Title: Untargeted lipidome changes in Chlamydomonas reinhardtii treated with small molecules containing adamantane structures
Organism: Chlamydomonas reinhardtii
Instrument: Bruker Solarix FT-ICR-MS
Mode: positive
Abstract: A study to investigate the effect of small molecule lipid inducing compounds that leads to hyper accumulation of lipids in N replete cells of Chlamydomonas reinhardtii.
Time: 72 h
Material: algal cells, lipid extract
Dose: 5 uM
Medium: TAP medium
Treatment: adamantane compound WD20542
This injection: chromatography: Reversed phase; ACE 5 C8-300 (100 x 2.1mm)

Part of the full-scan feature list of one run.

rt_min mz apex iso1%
15.21 1940.413 4.5e6 -
15.23 1944.624 2.7e6 -
15.25 1927.858 4.2e6 -
15.25 1944.590 2.8e6 -
15.29 1923.755 2.9e6 -
15.31 1923.730 2.8e6 -
15.32 1927.893 4.0e6 -
15.35 645.500 2.1e6 -
15.36 645.439 2.4e6 -
15.53 1927.928 4.1e6 -
15.53 644.957 2.2e6 -
15.56 645.835 2.1e6 -
15.58 1940.451 4.5e6 -
15.58 644.944 2.3e6 -
15.60 1923.791 2.8e6 -
15.65 644.919 2.2e6 -
15.66 1940.422 4.7e6 -
15.68 1927.897 4.1e6 -
15.69 1944.632 2.8e6 -
15.79 645.389 1.9e6 -
15.83 1927.887 4.2e6 -
15.89 1944.593 2.8e6 -
15.90 1940.383 4.4e6 -
15.92 1936.200 5.7e6 -
15.99 1927.868 4.2e6 -
15.99 1923.727 2.9e6 -
16.00 645.348 2.7e6 -
16.00 645.814 2.1e6 -
16.00 644.883 2.0e6 -
16.01 1932.025 5.1e6 -
16.11 594.249 2.3e6 -
16.19 1932.026 5.1e6 -
16.19 609.216 4.6e6 43
16.20 609.236 5.3e6 -
16.20 609.255 4.8e6 40
16.21 609.187 4.3e6 37
16.21 304.615 2.3e6 42
16.22 1201.423 5.2e6 72
16.24 610.241 2.7e6 -
16.24 1201.324 2.4e6 65
16.25 1201.213 2.8e6 74
16.25 1944.609 2.7e6 -
16.25 1203.434 2.0e6 -
16.26 1936.175 5.6e6 -
16.26 1931.999 5.2e6 -
16.26 645.308 2.4e6 -
16.27 645.358 2.7e6 -
16.28 1927.841 4.2e6 -
16.36 645.385 3.0e6 -
16.42 593.172 2.1e6 -
16.44 1927.899 4.4e6 -
16.44 1777.657 2.3e6 122
16.44 1778.514 1.9e6 68
16.44 1025.592 1.9e6 78
16.45 296.619 7.9e6 38
16.45 1186.335 7.2e6 -
16.45 1936.219 5.6e6 -
16.45 592.697 5.4e6 -
16.45 296.627 2.3e6 -
16.45 1025.543 2.0e6 -
16.45 592.739 2.0e6 -
16.48 1944.625 2.8e6 -
16.48 1923.753 2.8e6 -
16.50 1940.416 4.5e6 -
16.58 1936.246 5.7e6 -
16.58 1940.456 4.4e6 -
16.58 1944.652 2.7e6 -
16.60 645.366 2.8e6 -
16.60 644.905 2.1e6 -
16.62 1927.936 4.0e6 -
16.66 1932.093 5.1e6 -
16.72 1936.269 5.5e6 -
16.72 645.321 2.3e6 -
16.81 1923.795 2.9e6 -
16.83 1936.268 5.8e6 -
16.88 1927.937 4.1e6 -
16.89 645.250 2.5e6 -
16.99 1923.767 2.8e6 -
17.01 645.512 2.2e6 -
17.08 645.534 2.8e6 -
17.08 646.007 2.1e6 -
17.14 645.560 2.8e6 -
17.14 646.025 2.2e6 -
17.14 645.100 2.2e6 -
17.26 1936.233 5.9e6 -
17.28 645.602 2.2e6 -
17.29 645.523 1.9e6 -
17.35 645.483 2.8e6 -
17.39 645.422 2.0e6 -
17.40 1944.656 2.8e6 -
17.45 1932.073 5.0e6 -
17.47 645.518 2.0e6 -
17.49 1936.246 5.6e6 -
17.49 583.383 2.0e6 -
17.53 645.955 2.3e6 -
17.55 1932.047 5.1e6 -
17.55 722.350 1.9e6 -
17.57 1936.214 5.6e6 -
17.63 1944.669 2.7e6 -
17.64 1927.930 4.0e6 -
17.67 1923.787 2.8e6 -
17.69 1936.269 5.6e6 -
17.77 1932.075 5.2e6 -
17.83 1940.471 4.4e6 -
17.83 1923.801 3.2e6 -
17.95 645.587 2.5e6 -
17.95 567.390 2.4e6 48
17.96 1923.810 2.9e6 -
17.97 567.376 2.5e6 44
18.00 645.075 2.2e6 -
18.06 602.396 2.9e6 -
18.06 300.693 2.7e6 46
18.06 645.275 2.1e6 -
18.07 602.374 2.6e6 -
18.09 601.393 6.0e6 -
18.09 601.410 5.5e6 46
18.09 601.344 4.7e6 42
18.10 601.371 5.4e6 -
18.10 1927.950 4.2e6 -
18.10 645.259 2.0e6 -
18.12 1944.693 3.0e6 -
18.22 1923.834 2.9e6 -
18.27 1936.307 5.6e6 -
18.31 645.750 2.3e6 -
18.36 1944.681 2.8e6 -
18.36 645.872 1.9e6 -
18.40 645.726 2.2e6 -
18.41 1940.466 4.4e6 -
18.44 645.789 2.2e6 -
18.49 1940.487 4.6e6 -
18.50 1923.808 2.8e6 -
18.54 645.785 2.6e6 -
18.56 1936.318 5.7e6 -
18.57 1927.952 4.3e6 -
18.58 645.342 1.9e6 -
18.60 1936.285 5.7e6 -
18.62 1923.840 3.0e6 -
18.69 1932.143 5.3e6 -
18.70 1940.512 4.8e6 -
18.70 1944.717 3.0e6 -
18.73 1927.986 4.1e6 -
18.73 645.801 1.9e6 -
18.76 781.400 2.4e6 -
18.76 645.859 2.2e6 -
18.78 776.442 2.0e6 -
18.79 1944.684 2.9e6 -
18.86 1936.283 5.7e6 -
18.88 645.943 2.4e6 -
18.88 646.408 2.0e6 -
18.89 1932.107 5.2e6 -
18.89 1927.950 4.2e6 -
18.90 783.414 4.2e6 27
18.90 645.852 2.3e6 -
18.92 778.428 2.1e6 46
18.95 778.459 3.0e6 48
18.98 646.381 2.0e6 -
19.00 764.506 2.3e6 -
19.01 764.450 2.1e6 -
19.09 645.345 2.1e6 -
19.11 1927.982 4.2e6 -
19.11 645.832 2.6e6 -
19.12 1940.508 4.6e6 -
19.13 1923.839 2.9e6 -
19.15 788.518 2.5e6 -
19.15 764.398 1.9e6 -
19.16 601.393 2.2e6 -
19.17 1936.314 5.7e6 -
19.17 1932.139 5.4e6 -
19.19 585.382 2.3e6 48
19.19 585.353 1.9e6 45
19.19 645.883 1.9e6 -
19.22 585.416 2.2e6 44
19.23 585.400 2.6e6 -
19.30 776.479 5.4e6 -
19.33 1932.125 5.4e6 -
19.33 777.484 2.2e6 44
19.34 1936.301 5.7e6 -
19.34 776.395 3.0e6 48
19.36 645.905 2.5e6 -
19.38 776.449 3.3e6 -
19.39 1944.708 2.9e6 -
19.39 734.384 2.6e6 44
19.39 734.439 2.0e6 41
19.39 777.505 2.0e6 -
19.40 734.412 3.4e6 50
19.40 734.339 1.9e6 44
19.43 962.510 1.9e6 -
19.44 1940.494 4.6e6 -
19.47 645.454 2.3e6 -
19.52 645.496 1.9e6 -
19.66 1923.798 2.9e6 -
19.68 645.328 2.2e6 107
19.71 1940.467 4.5e6 -
19.72 785.432 2.3e6 -
19.78 1936.254 5.7e6 -
19.80 1944.641 2.8e6 -
19.85 646.202 2.2e6 -
19.88 645.774 2.6e6 -
19.88 646.240 2.0e6 -
19.89 1932.058 5.2e6 -
